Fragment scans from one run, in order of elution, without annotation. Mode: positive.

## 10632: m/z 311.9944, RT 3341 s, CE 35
# tall, over 30%
283.895, 246.059, 270.057, 248.051
# medium, 5 to 30%
203.957, 247.083, 206.175, 211.108, 176.948
# short, up to 5%
210.068, 249.132, 209.116, 269.099, 179.119, 245.088, 242.068, 227.046

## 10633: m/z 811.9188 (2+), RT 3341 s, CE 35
# tall, over 30%
736.965, 680.325
# medium, 5 to 30%
1165.567, 788.350, 681.087, 737.968, 722.842, 789.066, 666.260, 793.770, 1164.539, 802.155, 1166.595, 1066.544, 1222.596
# short, up to 5%
723.662, 667.170, 728.651, 995.419, 1223.607, 794.589, 1065.559

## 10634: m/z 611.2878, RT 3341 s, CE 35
# tall, over 30%
450.222, 399.285, 449.209, 398.268, 579.278, 397.234
# medium, 5 to 30%
448.214, 438.215, 437.188, 195.114, 367.236, 578.460, 196.151, 370.241, 366.246, 369.196, 236.075, 237.112, 436.235, 593.256, 594.236
# short, up to 5%
368.238

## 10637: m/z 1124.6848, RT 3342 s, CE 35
# tall, over 30%
1066.621, 1065.650
# medium, 5 to 30%
1106.678, 1105.646, 994.564, 995.589
# short, up to 5%
1038.671, 1095.608, 1037.696, 1096.706, 863.498

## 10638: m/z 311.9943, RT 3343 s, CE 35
# tall, over 30%
283.991, 269.901, 246.049
# medium, 5 to 30%
247.998, 203.970, 247.095, 206.031, 211.060, 210.156, 249.151
# short, up to 5%
177.079, 283.039, 241.941, 209.116, 179.033, 282.060, 182.129, 180.161, 208.246

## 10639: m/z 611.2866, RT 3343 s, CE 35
# tall, over 30%
449.205, 398.301, 448.208, 397.244, 450.189
# medium, 5 to 30%
578.313, 399.288, 195.154, 437.228, 366.197, 579.297, 369.183, 436.279, 365.271, 368.328, 236.226, 196.106, 367.198
# short, up to 5%
593.260, 237.157, 438.250, 435.446

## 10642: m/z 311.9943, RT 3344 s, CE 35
# tall, over 30%
284.028, 246.046, 270.009, 248.049
# medium, 5 to 30%
204.019, 247.072, 283.149, 205.988, 211.152, 245.136, 210.115
# short, up to 5%
269.185, 177.124, 249.077, 209.078, 182.152, 242.069, 179.082, 227.034, 208.231

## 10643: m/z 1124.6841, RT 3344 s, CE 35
# tall, over 30%
1066.650, 1065.684
# medium, 5 to 30%
1106.615, 1105.651, 995.625
# short, up to 5%
1038.651, 994.525, 1096.592, 1067.586, 1037.638, 1095.676, 864.508, 863.402, 899.714

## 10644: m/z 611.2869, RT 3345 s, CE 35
# tall, over 30%
449.268, 398.238, 397.295, 448.237, 578.256
# medium, 5 to 30%
450.365, 399.232, 437.166, 195.117, 366.245, 369.292, 579.336, 436.287, 236.237, 368.309, 365.141, 196.183
# short, up to 5%
237.270, 593.210, 592.368, 367.272, 224.160

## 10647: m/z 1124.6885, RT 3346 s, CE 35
# tall, over 30%
1066.619, 1065.695
# medium, 5 to 30%
1106.689, 1105.683, 995.606, 994.541
# short, up to 5%
1096.650, 1038.647, 1037.692, 863.525, 1095.584

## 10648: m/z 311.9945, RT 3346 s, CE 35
# tall, over 30%
283.881, 245.976, 270.001, 248.040
# medium, 5 to 30%
203.938, 247.047, 206.077, 211.149, 210.084, 177.103
# short, up to 5%
249.129, 269.096, 209.079, 242.011, 205.097, 179.094, 182.025

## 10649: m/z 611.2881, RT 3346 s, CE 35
# tall, over 30%
449.264, 398.306, 397.356, 448.238, 578.295
# medium, 5 to 30%
450.252, 399.357, 437.143, 195.127, 366.260, 369.226, 436.245, 579.353, 365.259, 196.132, 236.154, 593.315, 368.270
# short, up to 5%
237.296, 592.228, 435.302, 438.170

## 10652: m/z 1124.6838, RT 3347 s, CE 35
# tall, over 30%
1066.663, 1065.701
# medium, 5 to 30%
1106.607, 1105.671, 995.598, 994.556
# short, up to 5%
1038.725, 1096.631, 1095.656

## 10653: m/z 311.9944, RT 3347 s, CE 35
# tall, over 30%
284.051, 246.124, 269.930, 248.086
# medium, 5 to 30%
204.006, 247.166, 283.079, 269.175, 245.309, 206.092, 211.068, 176.982, 210.124
# short, up to 5%
249.148, 209.096, 205.111, 241.978, 179.012, 282.082, 227.043, 182.080, 208.151

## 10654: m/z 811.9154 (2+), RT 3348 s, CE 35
# tall, over 30%
737.467, 736.763, 680.231, 680.977
# medium, 5 to 30%
789.023, 1165.560, 666.965, 1166.568, 666.193, 723.539, 802.567, 794.103, 1164.535, 788.384, 728.560, 1222.629, 722.828, 1067.510, 1066.472, 1223.697, 995.521
# short, up to 5%
727.850

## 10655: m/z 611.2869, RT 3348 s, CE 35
# tall, over 30%
449.235, 398.260, 448.242, 397.274, 578.260
# medium, 5 to 30%
450.192, 399.306, 437.214, 195.104, 366.266, 369.226, 579.260, 436.244, 196.178, 368.270, 365.320, 236.180
# short, up to 5%
593.237, 237.182, 367.258, 592.272, 435.341

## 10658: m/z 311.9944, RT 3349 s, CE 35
# tall, over 30%
284.077, 246.012, 269.935, 248.077
# medium, 5 to 30%
247.094, 283.341, 204.111, 206.078, 210.160, 211.081, 176.882
# short, up to 5%
249.140, 179.019, 208.194, 182.013, 269.084, 209.104, 241.934, 205.145, 226.995, 282.305, 180.041

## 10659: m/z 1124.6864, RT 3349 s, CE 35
# tall, over 30%
1066.642, 1065.625
# medium, 5 to 30%
1106.645, 1105.649, 995.614, 994.505
# short, up to 5%
1038.662, 1037.659, 863.451, 1096.737, 1095.643, 1062.653

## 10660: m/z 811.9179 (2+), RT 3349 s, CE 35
# tall, over 30%
736.864, 737.641, 680.620
# medium, 5 to 30%
788.563, 680.009, 1165.549, 722.889, 793.676, 666.211, 1166.608, 1164.522, 723.595, 728.309, 1066.503, 802.168, 681.390, 667.018, 1222.584, 794.461
# short, up to 5%
1223.513, 789.374, 308.305

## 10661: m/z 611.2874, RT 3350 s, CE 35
# tall, over 30%
449.201, 398.295, 448.196, 397.308
# medium, 5 to 30%
578.325, 450.204, 399.270, 195.102, 437.174, 366.177, 369.172, 579.269, 436.224, 196.220, 368.183, 236.137, 365.256
# short, up to 5%
593.238, 367.152, 237.116, 592.268, 438.228

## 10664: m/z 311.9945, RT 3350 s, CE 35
# tall, over 30%
284.113, 246.038, 269.904, 248.046
# medium, 5 to 30%
203.909, 247.090, 283.235, 205.997, 211.144, 177.037, 210.084, 249.074, 209.096
# short, up to 5%
245.030, 242.026, 208.178, 226.939, 179.115, 182.144

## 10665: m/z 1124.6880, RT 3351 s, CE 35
# tall, over 30%
1066.646, 1065.654
# medium, 5 to 30%
1106.663, 1105.790, 995.645, 1096.478
# short, up to 5%
1038.711, 994.457, 1067.787

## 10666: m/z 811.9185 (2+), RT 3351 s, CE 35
# tall, over 30%
736.774, 737.469, 680.264, 788.593
# medium, 5 to 30%
681.046, 1165.518, 723.341, 1166.586, 666.253, 1066.432, 722.729, 793.782, 1164.462, 1222.598, 802.181, 728.140, 794.601, 1065.476, 789.425, 1223.600, 995.404
# short, up to 5%
1067.477

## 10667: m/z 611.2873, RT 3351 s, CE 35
# tall, over 30%
449.225, 398.267, 448.192, 397.238
# medium, 5 to 30%
450.223, 578.221, 399.277, 195.086, 437.271, 366.291, 579.298, 369.203, 436.361, 196.182, 365.278, 236.123
# short, up to 5%
593.301, 237.137, 368.237, 435.309, 367.369, 438.322

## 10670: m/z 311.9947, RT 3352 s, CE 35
# tall, over 30%
284.089, 269.862, 246.144
# medium, 5 to 30%
248.067, 204.030, 206.129, 247.075, 177.149, 210.173
# short, up to 5%
211.226, 249.117, 226.848, 178.988, 208.973, 208.162, 283.013

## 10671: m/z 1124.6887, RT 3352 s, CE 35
# tall, over 30%
1065.686, 1066.637
# medium, 5 to 30%
1105.683, 1106.648, 994.626, 995.645
# short, up to 5%
1096.752, 1038.655, 1095.637, 1037.647, 863.633

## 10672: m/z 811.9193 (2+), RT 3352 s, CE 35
# tall, over 30%
736.984, 680.618
# medium, 5 to 30%
1165.545, 788.335, 680.012, 789.041, 722.831, 793.688, 1164.550, 737.968, 666.361, 1166.527, 728.079
# short, up to 5%
723.643, 1222.640, 1066.524, 667.050, 794.501, 802.544, 1065.512, 1067.506, 995.472

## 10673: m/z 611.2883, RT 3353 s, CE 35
# tall, over 30%
449.235, 398.266, 448.237, 397.284, 578.247
# medium, 5 to 30%
450.212, 399.259, 195.128, 437.253, 366.334, 369.219, 579.371, 436.224, 593.333, 368.250, 196.202, 236.230, 365.297
# short, up to 5%
237.205, 592.258, 367.284, 438.283

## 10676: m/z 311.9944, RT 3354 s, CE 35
# tall, over 30%
284.035, 246.030, 269.984, 248.095
# medium, 5 to 30%
203.953, 283.212, 247.111, 205.985, 269.133, 210.071, 211.204, 177.093
# short, up to 5%
249.127, 209.119, 179.011, 242.018, 227.074, 205.182, 208.103

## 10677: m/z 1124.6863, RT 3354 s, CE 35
# tall, over 30%
1065.707, 1066.624
# medium, 5 to 30%
1106.607, 1105.646, 994.634, 995.659
# short, up to 5%
1037.650, 1095.634, 1038.686, 1096.642, 863.519

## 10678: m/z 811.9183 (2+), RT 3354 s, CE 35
# tall, over 30%
736.811, 680.260, 737.513
# medium, 5 to 30%
788.577, 681.053, 1165.572, 666.252, 793.740, 722.797, 802.345, 1164.532, 1222.674, 723.540, 1166.564, 1066.540, 667.103, 794.528, 728.149, 789.533
# short, up to 5%
1223.636, 1067.465, 995.360

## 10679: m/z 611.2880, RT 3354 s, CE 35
# tall, over 30%
449.231, 398.259, 448.239, 397.262, 450.238
# medium, 5 to 30%
578.337, 399.248, 195.063, 437.214, 579.327, 366.262, 369.274, 368.346, 365.197, 196.067, 236.238, 436.236, 367.277
# short, up to 5%
438.228, 593.208, 237.248, 435.295

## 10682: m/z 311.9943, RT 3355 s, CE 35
# tall, over 30%
284.007, 269.918, 246.049
# medium, 5 to 30%
248.077, 203.952, 247.082, 283.136, 206.066, 210.153, 211.143
# short, up to 5%
245.242, 177.096, 249.064, 242.049, 182.080

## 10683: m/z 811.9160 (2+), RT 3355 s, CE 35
# tall, over 30%
736.798, 737.530, 680.221
# medium, 5 to 30%
788.597, 680.980, 1165.587, 723.037, 666.325, 793.727, 1164.537, 1166.602, 1222.539, 1066.539, 802.249
# short, up to 5%
728.549, 1065.638, 666.975, 1067.456, 994.503, 995.509, 1223.544, 1221.586

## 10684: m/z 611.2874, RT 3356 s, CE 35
# tall, over 30%
449.214, 398.311, 397.306, 448.202, 578.263
# medium, 5 to 30%
450.183, 399.289, 195.121, 366.284, 437.214, 369.258, 579.295, 436.411, 196.221, 368.372, 365.327, 236.138
# short, up to 5%
593.308, 237.198, 592.271, 367.377, 435.402

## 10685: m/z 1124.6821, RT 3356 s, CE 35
# tall, over 30%
1066.639, 1065.682
# medium, 5 to 30%
1106.580, 1105.626, 994.529, 995.594
# short, up to 5%
1096.582, 1038.654, 1095.607, 1037.721, 863.453

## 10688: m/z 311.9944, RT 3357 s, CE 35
# tall, over 30%
283.976, 269.908, 246.182
# medium, 5 to 30%
248.109, 204.089, 247.118, 282.885, 206.045, 211.107, 177.099, 210.196
# short, up to 5%
249.106, 241.857, 179.031, 208.231

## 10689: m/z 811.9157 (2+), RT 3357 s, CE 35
# tall, over 30%
736.766, 737.523, 680.283
# medium, 5 to 30%
788.599, 680.981, 1165.549, 723.027, 666.247, 793.628, 802.208, 1166.610, 1222.556, 1164.529, 667.026, 1066.564, 728.091
# short, up to 5%
1223.597, 1221.635, 1065.646, 995.501, 308.355, 794.624

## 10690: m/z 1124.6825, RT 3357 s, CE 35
# tall, over 30%
1066.632, 1065.729
# medium, 5 to 30%
1106.648, 1105.647, 995.587
# short, up to 5%
1096.718, 994.637, 1038.627

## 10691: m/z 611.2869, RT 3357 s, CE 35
# tall, over 30%
450.291, 449.225, 399.283, 398.260, 579.301, 397.236
# medium, 5 to 30%
448.257, 195.054, 438.257, 366.245, 437.229, 367.277, 369.226, 370.234, 196.189, 578.323, 436.235, 368.283, 236.203, 593.230, 237.137, 365.238

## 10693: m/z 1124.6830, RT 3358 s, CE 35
# tall, over 30%
1066.642, 1065.675
# medium, 5 to 30%
1106.597, 1105.645, 994.575, 995.596
# short, up to 5%
1038.648, 1095.674, 1037.710, 1096.738, 863.486, 864.567

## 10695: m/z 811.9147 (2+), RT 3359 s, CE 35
# tall, over 30%
736.859, 680.271
# medium, 5 to 30%
737.551, 1165.600, 681.054, 666.434, 788.342, 723.096, 793.744, 789.015, 1222.606, 1066.574, 1164.552, 802.321, 728.285, 1065.624, 1166.586
# short, up to 5%
1221.730, 995.474, 994.438, 1223.521, 308.232

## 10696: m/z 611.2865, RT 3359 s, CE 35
# tall, over 30%
449.248, 398.236, 448.254, 397.214
# medium, 5 to 30%
578.259, 450.202, 399.249, 437.197, 195.117, 366.296, 579.349, 369.283, 196.223, 365.345, 436.222, 236.184, 368.281, 593.289
# short, up to 5%
237.205, 435.217, 438.264, 367.375

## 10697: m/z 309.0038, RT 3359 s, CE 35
# tall, over 30%
245.037, 281.017, 266.956, 279.974
# medium, 5 to 30%
244.026, 203.127, 202.044, 265.940, 246.106, 209.090, 210.106, 175.071, 176.072
# short, up to 5%
208.009, 181.126, 217.077, 239.036, 237.969

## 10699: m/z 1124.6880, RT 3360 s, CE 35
# tall, over 30%
1066.628, 1065.604
# medium, 5 to 30%
1106.688, 1105.628, 995.571, 994.576, 1038.656
# short, up to 5%
1067.629, 1096.812, 1095.749, 1062.625

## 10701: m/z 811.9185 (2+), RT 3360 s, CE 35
# tall, over 30%
736.810, 680.316, 737.524
# medium, 5 to 30%
788.535, 723.028, 1165.571, 681.105, 666.326, 1164.508, 794.069, 1066.462, 1222.567, 1166.602, 802.252, 667.040
# short, up to 5%
793.385, 1065.443, 995.477, 728.610, 1221.558, 1223.614, 727.866

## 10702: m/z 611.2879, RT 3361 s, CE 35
# tall, over 30%
449.253, 398.297, 397.329, 448.218
# medium, 5 to 30%
578.211, 450.226, 399.269, 195.129, 437.224, 366.199, 369.217, 579.331, 196.134, 368.250, 436.288, 236.217, 365.254, 593.279
# short, up to 5%
367.271, 237.208, 435.304, 224.115

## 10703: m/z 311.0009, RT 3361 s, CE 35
# tall, over 30%
282.982, 247.053, 281.998, 246.105, 245.078
# medium, 5 to 30%
269.027, 267.983, 203.944, 244.103, 205.055, 209.167, 248.104, 210.107, 176.968, 201.996, 203.011
# short, up to 5%
211.026, 175.131, 178.110, 212.077, 175.993, 240.132

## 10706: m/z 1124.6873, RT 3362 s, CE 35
# tall, over 30%
1066.646, 1065.660
# medium, 5 to 30%
1106.666, 1105.746, 995.575
# short, up to 5%
994.463, 1038.691, 1067.642, 1096.738

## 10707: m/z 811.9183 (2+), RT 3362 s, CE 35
# tall, over 30%
736.976, 680.275
# medium, 5 to 30%
1165.588, 680.890, 788.356, 789.029, 737.916, 666.265, 793.650, 722.833, 1166.599, 723.590, 1222.625
# short, up to 5%
681.523, 1066.512, 802.148, 1164.536, 1065.630, 667.023, 728.039, 1221.709, 1067.504

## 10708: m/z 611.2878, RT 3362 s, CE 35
# tall, over 30%
449.295, 398.273, 448.277, 397.297, 578.219
# medium, 5 to 30%
450.252, 399.276, 437.179, 366.249, 195.121, 369.317, 436.178, 579.294, 196.147, 368.293, 365.240, 236.150
# short, up to 5%
593.245, 237.199, 367.299, 592.306, 435.223

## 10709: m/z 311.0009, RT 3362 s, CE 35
# tall, over 30%
283.027, 247.051, 282.013, 245.089, 269.005
# medium, 5 to 30%
246.056, 267.919, 205.046, 203.979, 244.081, 248.115, 202.007, 210.161, 209.199, 177.068, 202.959
# short, up to 5%
211.053, 212.160, 178.122, 174.996, 241.018, 176.085

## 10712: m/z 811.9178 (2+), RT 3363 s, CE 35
# tall, over 30%
736.989, 680.265
# medium, 5 to 30%
681.028, 1165.514, 788.322, 722.792, 789.087, 738.018, 666.229, 1166.585, 793.762, 1164.481, 1222.646, 1066.490, 723.643
# short, up to 5%
728.092, 666.924, 802.571, 1065.463, 794.569, 1221.735, 1067.454

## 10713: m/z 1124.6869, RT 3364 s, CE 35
# tall, over 30%
1066.671, 1065.833
# medium, 5 to 30%
1106.649, 1105.886, 995.587
# short, up to 5%
994.526, 1096.693, 1038.594, 863.449, 864.551

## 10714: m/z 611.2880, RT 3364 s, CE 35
# tall, over 30%
449.243, 398.284, 397.287, 448.223
# medium, 5 to 30%
578.235, 450.331, 399.364, 437.140, 195.059, 366.201, 369.227, 579.376, 436.164, 368.241, 196.054, 236.244, 365.189, 593.332
# short, up to 5%
237.229, 438.252, 592.279, 367.193

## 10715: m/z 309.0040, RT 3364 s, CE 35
# tall, over 30%
245.051, 281.009, 279.984, 244.033, 267.070
# medium, 5 to 30%
202.975, 265.911, 201.986, 246.074, 209.055, 210.138, 175.063
# short, up to 5%
207.994, 176.030, 282.075, 181.072, 239.058, 215.986, 240.096

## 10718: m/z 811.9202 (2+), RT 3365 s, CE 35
# tall, over 30%
736.787, 680.263, 737.505
# medium, 5 to 30%
788.592, 1165.618, 681.022, 666.393, 723.132, 1066.508, 1164.545, 1166.587, 1222.623, 794.108, 793.304, 728.142, 802.224
# short, up to 5%
1221.653, 1067.444, 1065.454, 1223.567, 995.369, 308.140

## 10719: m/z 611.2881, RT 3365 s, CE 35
# tall, over 30%
449.254, 398.303, 448.221, 397.300, 578.258
# medium, 5 to 30%
450.278, 399.282, 437.195, 195.125, 366.195, 369.221, 579.381, 436.187, 365.250, 236.243, 368.178, 196.131
# short, up to 5%
593.269, 367.224, 237.241, 592.269, 435.250

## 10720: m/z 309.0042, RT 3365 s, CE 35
# tall, over 30%
281.001, 245.078, 267.033
# medium, 5 to 30%
203.100, 266.044, 202.061, 246.139, 244.141, 280.029, 209.149, 210.192, 175.004
# short, up to 5%
176.081, 181.104, 239.070

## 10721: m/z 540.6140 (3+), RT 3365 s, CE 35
# tall, over 30%
680.047, 672.351, 588.405, 379.680, 397.411, 497.810, 489.318, 491.121, 366.342, 625.377, 277.872
# medium, 5 to 30%
784.407, 380.412, 471.790, 248.242, 466.896, 642.079, 523.164, 458.458, 327.197, 426.270, 408.262

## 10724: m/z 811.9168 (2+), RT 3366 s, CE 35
# tall, over 30%
736.988, 680.587
# medium, 5 to 30%
788.638, 1165.564, 737.945, 679.910, 1166.546, 666.255, 722.824, 802.542, 793.741, 1164.577, 666.989, 1066.486, 728.100, 681.409, 723.677
# short, up to 5%
1222.611, 1223.613, 789.400, 794.649, 1067.467

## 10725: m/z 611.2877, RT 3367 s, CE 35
# tall, over 30%
449.200, 398.323, 448.203, 397.295
# medium, 5 to 30%
578.272, 450.230, 399.298, 437.229, 195.127, 366.254, 579.287, 369.227, 436.422, 196.197, 593.317, 236.143, 365.293, 368.228
# short, up to 5%
367.230, 237.209, 435.379, 438.294

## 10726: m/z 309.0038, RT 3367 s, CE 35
# tall, over 30%
280.990, 245.112, 279.974, 244.089, 266.974
# medium, 5 to 30%
202.002, 202.988, 265.906, 246.068, 209.154, 175.066, 210.151, 176.086
# short, up to 5%
223.066, 181.112, 180.049, 238.150

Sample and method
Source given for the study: Brassica oleracea var. capitata
Acquired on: LTQ-FT (Thermo Fisher Scientific)
This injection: tissue: leaf; organism: Brassica oleracea var. capitata; cultivar: T-767
Project: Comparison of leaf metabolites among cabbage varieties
